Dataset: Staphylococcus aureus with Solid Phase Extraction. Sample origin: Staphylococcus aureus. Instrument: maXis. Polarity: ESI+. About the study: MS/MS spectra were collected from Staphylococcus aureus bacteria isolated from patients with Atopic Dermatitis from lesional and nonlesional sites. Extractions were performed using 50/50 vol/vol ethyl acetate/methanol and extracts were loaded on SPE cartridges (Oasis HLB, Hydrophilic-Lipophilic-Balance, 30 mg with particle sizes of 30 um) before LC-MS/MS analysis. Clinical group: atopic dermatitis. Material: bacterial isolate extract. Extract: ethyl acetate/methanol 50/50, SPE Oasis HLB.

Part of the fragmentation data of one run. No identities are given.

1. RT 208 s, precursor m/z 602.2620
Intermediate [5-25%]:
162.105; 217.138; 218.124; 244.135; 248.084; 261.070; 261.119; 263.136; 264.099; 267.116; 274.126; 295.146; 312.120; 316.167; 326.214; 327.210; 330.203; 341.127; 357.164; 361.123; 390.194; 397.229; 441.130; 459.175; 460.219; 489.225; 538.295; 591.252
Dominant [>25%]:
183.146; 230.116; 230.159; 245.134; 308.167; 360.204; 487.199; 602.264

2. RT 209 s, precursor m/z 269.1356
Intermediate [5-25%]:
111.098; 229.141; 230.119
Dominant [>25%]:
269.137

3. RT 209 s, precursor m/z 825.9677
Minor [<5%]:
141.049; 236.144; 247.117; 253.082; 299.929; 528.713
Intermediate [5-25%]:
183.149; 186.125; 219.116; 230.159; 236.963; 244.139; 244.892; 245.889; 248.998; 264.885; 266.166; 270.111; 285.851; 325.171; 337.902; 360.082; 412.911; 429.216; 469.909; 503.664; 527.288; 581.930; 583.914; 593.282; 628.355; 636.285; 656.374; 693.930; 822.505
Dominant [>25%]:
825.972

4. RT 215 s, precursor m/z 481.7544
Intermediate [5-25%]:
103.052; 150.063; 200.122; 217.110; 223.074; 225.114; 228.088; 229.155; 231.094; 237.121; 245.131; 245.159; 257.041; 268.163; 269.161; 296.184; 298.163; 322.172; 323.211; 326.174; 327.164; 339.232; 374.170; 375.173; 387.216; 387.247; 416.242; 428.228; 444.734; 471.222
Dominant [>25%]:
120.081; 121.086; 171.116; 223.106; 227.106; 415.229

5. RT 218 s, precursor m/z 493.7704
Minor [<5%]:
117.069; 136.073; 143.109; 155.070; 194.083; 199.146; 211.069; 245.135; 247.094; 265.149; 267.104; 293.023; 310.223; 338.230; 384.233; 400.208; 442.003; 469.243; 480.281; 491.262
Intermediate [5-25%]:
100.032; 183.154; 217.136; 229.155; 235.142; 250.111; 252.131; 263.145; 264.146; 337.223; 365.218; 372.210; 383.240; 389.235; 399.201
Dominant [>25%]:
116.070

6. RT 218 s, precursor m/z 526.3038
Minor [<5%]:
268.151; 284.174; 305.734; 508.254
Intermediate [5-25%]:
110.070; 156.096; 158.092; 171.054; 175.037; 184.103; 211.143; 214.153; 215.136; 227.153; 229.158; 235.126; 235.147; 255.141; 263.141; 264.145; 267.153; 305.200; 307.061; 308.162; 311.177; 312.167; 313.167; 330.204; 363.182; 369.225; 376.200; 378.271; 395.203; 399.216; 426.218
Dominant [>25%]:
526.300

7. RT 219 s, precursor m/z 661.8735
Minor [<5%]:
139.049; 198.114; 202.125; 203.102; 209.102; 230.117; 235.129; 247.125; 261.127; 263.139; 334.906; 342.176; 355.155; 356.219; 359.214; 398.251; 399.251; 433.129; 441.258; 453.207; 455.258; 572.295; 573.825; 583.304; 617.924; 655.852
Intermediate [5-25%]:
197.125; 199.109; 242.148; 244.127; 246.120; 397.237; 401.237; 496.316; 584.326
Dominant [>25%]:
245.115

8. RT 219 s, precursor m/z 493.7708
Intermediate [5-25%]:
117.065; 119.077; 136.078; 171.116; 184.905; 199.095; 206.094; 216.129; 235.146; 235.901; 240.173; 243.122; 245.082; 259.111; 261.129; 264.136; 267.121; 277.135; 294.152; 338.210; 357.242; 358.704; 360.184; 365.185; 365.232; 366.217; 371.211; 379.703; 399.152; 399.207; 408.187; 464.285; 484.292
Dominant [>25%]:
116.072; 480.279

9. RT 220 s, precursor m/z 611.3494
Minor [<5%]:
101.108; 103.031; 116.072; 120.084; 173.130; 174.059; 181.097; 212.101; 217.151; 229.133; 245.075; 271.173; 297.205; 311.142; 323.158; 343.190; 355.163; 356.145; 360.845; 365.138; 373.167; 394.233; 397.279; 409.260; 426.268; 486.239; 512.251; 583.277
Intermediate [5-25%]:
197.123; 201.123; 246.110; 287.156; 296.199; 395.263; 492.317
Dominant [>25%]:
245.113

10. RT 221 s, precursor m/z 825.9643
Minor [<5%]:
120.071; 204.090; 229.157; 236.955; 239.110; 244.134; 281.128; 309.133; 315.888; 326.200; 327.208; 331.946; 358.207; 375.254; 396.252; 451.926; 469.913; 475.771; 517.248; 583.939; 597.926; 598.178; 624.272; 657.335; 729.355; 729.403; 824.457
Intermediate [5-25%]:
161.023; 245.111; 245.889; 263.892; 280.163; 337.908; 358.888; 645.203
Dominant [>25%]:
825.961

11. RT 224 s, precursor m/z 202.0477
Dominant [>25%]:
120.980; 163.036

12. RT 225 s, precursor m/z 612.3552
Intermediate [5-25%]:
118.058; 141.103; 167.139; 171.152; 200.110; 200.144; 210.094; 211.117; 217.136; 228.100; 230.115; 234.199; 242.146; 245.128; 248.099; 263.147; 326.185; 345.193; 358.220; 384.235; 395.280; 420.286; 425.200; 427.266; 455.255; 472.244; 472.284; 486.265; 540.323; 566.312; 583.308
Dominant [>25%]:
199.107; 199.145; 298.210; 299.216; 344.180

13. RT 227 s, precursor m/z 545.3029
Intermediate [5-25%]:
116.050; 116.068; 120.060; 155.084; 174.131; 202.129; 213.129; 217.134; 223.156; 231.159; 233.125; 245.131; 255.176; 261.133; 268.095; 272.195; 283.186; 287.176; 301.195; 321.236; 326.215; 399.211; 408.182; 435.260; 455.933; 464.254; 530.298; 545.295
Dominant [>25%]:
173.128; 201.124; 229.155; 286.174; 300.194; 383.228; 384.234; 463.253

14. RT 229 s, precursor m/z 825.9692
Minor [<5%]:
142.168; 311.213; 324.126; 464.231; 579.955; 582.848; 609.375; 707.423; 777.445
Intermediate [5-25%]:
213.091; 217.135; 230.122; 244.131; 247.880; 256.151; 263.918; 268.199; 306.060; 337.891; 342.206; 344.180; 345.183; 358.901; 411.251; 430.224; 433.938; 507.249; 511.073; 581.919; 604.321; 626.354; 657.965; 693.957; 725.414; 726.426
Dominant [>25%]:
825.964

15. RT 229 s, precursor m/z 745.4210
Intermediate [5-25%]:
155.079; 166.100; 183.154; 197.134; 209.101; 215.149; 230.155; 231.094; 231.164; 244.131; 249.129; 278.154; 284.135; 310.203; 314.200; 338.135; 339.128; 341.136; 392.203; 394.226; 409.207; 410.259; 437.209; 438.212; 445.123; 506.297; 530.286; 530.307; 551.305; 683.405; 686.445; 687.425
Dominant [>25%]:
169.135; 229.156; 550.286; 686.396

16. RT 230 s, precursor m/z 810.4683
Minor [<5%]:
155.073; 194.096; 201.142; 219.034; 228.132; 294.190; 308.194; 325.189; 409.243; 410.257; 460.262; 475.261; 537.290; 639.357
Intermediate [5-25%]:
263.138; 264.144; 361.194; 362.203; 459.261
Dominant [>25%]:
360.192

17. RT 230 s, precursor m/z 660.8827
Minor [<5%]:
172.112; 185.091; 195.122; 223.176; 259.181; 297.213; 314.194; 396.266; 474.247; 489.800; 589.362; 660.880
Intermediate [5-25%]:
169.134; 197.127; 199.102; 217.137; 227.102; 228.103; 229.118; 229.155; 230.111; 245.127; 296.197; 342.183; 344.135; 345.188; 367.270; 427.271; 455.255; 472.232; 473.239; 583.319; 585.318; 617.924
Dominant [>25%]:
344.182; 395.264

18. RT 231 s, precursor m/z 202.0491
Minor [<5%]:
163.045
Intermediate [5-25%]:
185.119; 193.056
Dominant [>25%]:
202.048

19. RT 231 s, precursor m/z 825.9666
Intermediate [5-25%]:
155.115; 171.145; 228.110; 232.906; 247.861; 249.163; 252.926; 253.163; 266.881; 290.197; 296.198; 315.891; 337.901; 344.184; 357.915; 360.176; 366.221; 382.141; 439.952; 449.915; 469.919; 472.245; 523.233; 537.290; 581.931; 583.345; 600.368; 654.376; 684.337; 693.933; 695.961; 726.422; 731.413; 748.663; 785.382
Dominant [>25%]:
825.960

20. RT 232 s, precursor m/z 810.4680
Minor [<5%]:
166.079; 196.113; 212.102; 227.142; 229.144; 245.107; 246.122; 255.106; 256.165; 264.128; 282.189; 296.200; 312.152; 312.194; 313.214; 360.102; 369.203; 391.232; 423.231; 424.186; 426.222; 460.220; 465.252; 509.307; 620.339; 638.338; 736.369; 808.478
Intermediate [5-25%]:
263.133; 263.159; 308.200; 361.197; 409.244; 459.258; 537.301
Dominant [>25%]:
360.193

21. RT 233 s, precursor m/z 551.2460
Minor [<5%]:
438.945
Intermediate [5-25%]:
133.967; 155.077; 175.988; 201.114; 208.062; 213.154; 219.058; 228.147; 230.119; 231.140; 244.123; 252.139; 257.075; 257.909; 275.145; 277.103; 279.194; 285.855; 293.172; 296.113; 297.114; 300.848; 303.180; 364.201; 438.181; 451.967; 453.958; 470.215; 470.975; 533.098; 533.227; 539.624
Dominant [>25%]:
200.137; 323.103; 551.240

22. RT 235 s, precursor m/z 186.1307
Intermediate [5-25%]:
84.957; 145.094; 147.044; 181.130
Dominant [>25%]:
163.117

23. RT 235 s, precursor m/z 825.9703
Intermediate [5-25%]:
215.144; 217.121; 225.098; 227.124; 229.116; 229.891; 243.896; 245.909; 246.875; 252.931; 263.904; 266.888; 274.130; 283.932; 322.095; 336.888; 337.904; 344.930; 374.914; 385.140; 397.213; 417.171; 425.250; 449.924; 491.274; 496.312; 510.263; 579.323; 579.948; 581.935; 585.241; 622.334; 652.287; 693.920; 694.969
Dominant [>25%]:
825.966

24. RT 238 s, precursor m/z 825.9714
Intermediate [5-25%]:
213.089; 226.113; 233.934; 243.904; 245.892; 261.906; 263.905; 266.890; 273.974; 296.190; 298.902; 315.902; 321.915; 328.169; 344.941; 345.156; 358.913; 408.897; 412.070; 432.921; 447.908; 470.911; 495.271; 501.379; 523.254; 559.228; 559.275; 583.933; 602.789; 602.861; 693.951; 694.938; 738.252; 823.045; 824.469
Dominant [>25%]:
825.969

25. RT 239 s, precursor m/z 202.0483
Minor [<5%]:
126.977
Intermediate [5-25%]:
115.018; 118.073; 166.093; 197.042
Dominant [>25%]:
202.048

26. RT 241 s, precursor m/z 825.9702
Minor [<5%]:
220.063; 228.903; 238.954; 254.927; 259.906; 263.132; 299.934; 305.029; 428.929; 436.224; 776.819
Intermediate [5-25%]:
215.141; 227.100; 231.106; 244.114; 245.116; 245.896; 247.901; 252.928; 315.169; 339.902; 346.189; 357.908; 366.164; 406.161; 469.909; 521.954; 579.941; 582.917; 584.925; 693.406; 693.951; 695.964; 782.401; 823.023
Dominant [>25%]:
825.964

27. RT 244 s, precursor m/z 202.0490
Intermediate [5-25%]:
174.049; 185.119
Dominant [>25%]:
202.049

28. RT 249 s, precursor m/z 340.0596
Intermediate [5-25%]:
97.098; 250.950; 260.075; 282.874
Dominant [>25%]:
340.056

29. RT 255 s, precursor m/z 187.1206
Intermediate [5-25%]:
128.945; 136.951; 142.992; 163.930
Dominant [>25%]:
181.952; 187.117

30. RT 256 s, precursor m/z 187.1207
Intermediate [5-25%]:
79.023; 97.967; 128.930; 146.958; 169.123; 181.948; 183.118
Dominant [>25%]:
127.103; 163.112; 187.123

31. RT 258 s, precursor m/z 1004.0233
Minor [<5%]:
478.372; 972.989
Intermediate [5-25%]:
229.144; 242.063; 278.131; 342.181; 381.177; 439.267; 483.240; 489.912; 572.501; 613.416; 753.219; 801.316; 844.289; 903.066; 915.874; 940.592; 944.278; 944.978; 949.162
Dominant [>25%]:
246.126; 943.991; 945.021

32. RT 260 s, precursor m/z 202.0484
Intermediate [5-25%]:
160.041; 177.956; 178.994
Dominant [>25%]:
202.049

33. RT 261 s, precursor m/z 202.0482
Minor [<5%]:
125.019
Intermediate [5-25%]:
134.980; 173.086; 174.055; 177.975
Dominant [>25%]:
202.051

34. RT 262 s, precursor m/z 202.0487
Intermediate [5-25%]:
183.102; 184.137
Dominant [>25%]:
202.050

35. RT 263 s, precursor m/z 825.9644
Minor [<5%]:
205.108; 223.884; 231.912; 248.891; 280.058; 294.911; 352.877; 366.863; 367.876; 415.250; 459.971; 470.892; 491.905; 514.253; 531.199; 569.970; 610.768; 777.253
Intermediate [5-25%]:
216.953; 245.894; 248.920; 265.135; 301.944; 306.938; 337.900; 355.913; 427.913; 460.924; 469.922; 548.236; 576.904; 581.924; 693.937; 711.954; 823.246
Dominant [>25%]:
825.969

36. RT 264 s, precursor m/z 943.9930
Minor [<5%]:
237.149; 257.109; 412.858; 430.056; 447.050; 458.134; 496.964; 584.597; 644.008; 669.337; 692.035; 700.975; 767.673; 773.416; 789.996; 798.596; 837.959; 902.022; 903.002; 941.488
Intermediate [5-25%]:
117.056; 313.104; 335.116; 345.159; 415.227; 425.265; 690.397; 710.966; 869.427; 874.389; 917.923
Dominant [>25%]:
943.989

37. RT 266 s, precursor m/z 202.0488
Intermediate [5-25%]:
84.956; 106.045; 116.996; 174.177; 177.015; 177.983
Dominant [>25%]:
202.052

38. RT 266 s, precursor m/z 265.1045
Minor [<5%]:
245.216
Intermediate [5-25%]:
117.090; 120.079; 161.061; 219.099; 223.068; 249.213; 263.205
Dominant [>25%]:
265.105

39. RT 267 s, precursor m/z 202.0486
Minor [<5%]:
159.963
Intermediate [5-25%]:
87.032; 183.174
Dominant [>25%]:
202.048

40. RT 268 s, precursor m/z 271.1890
Intermediate [5-25%]:
206.883; 215.068; 253.176; 255.158; 255.243
Dominant [>25%]:
271.193
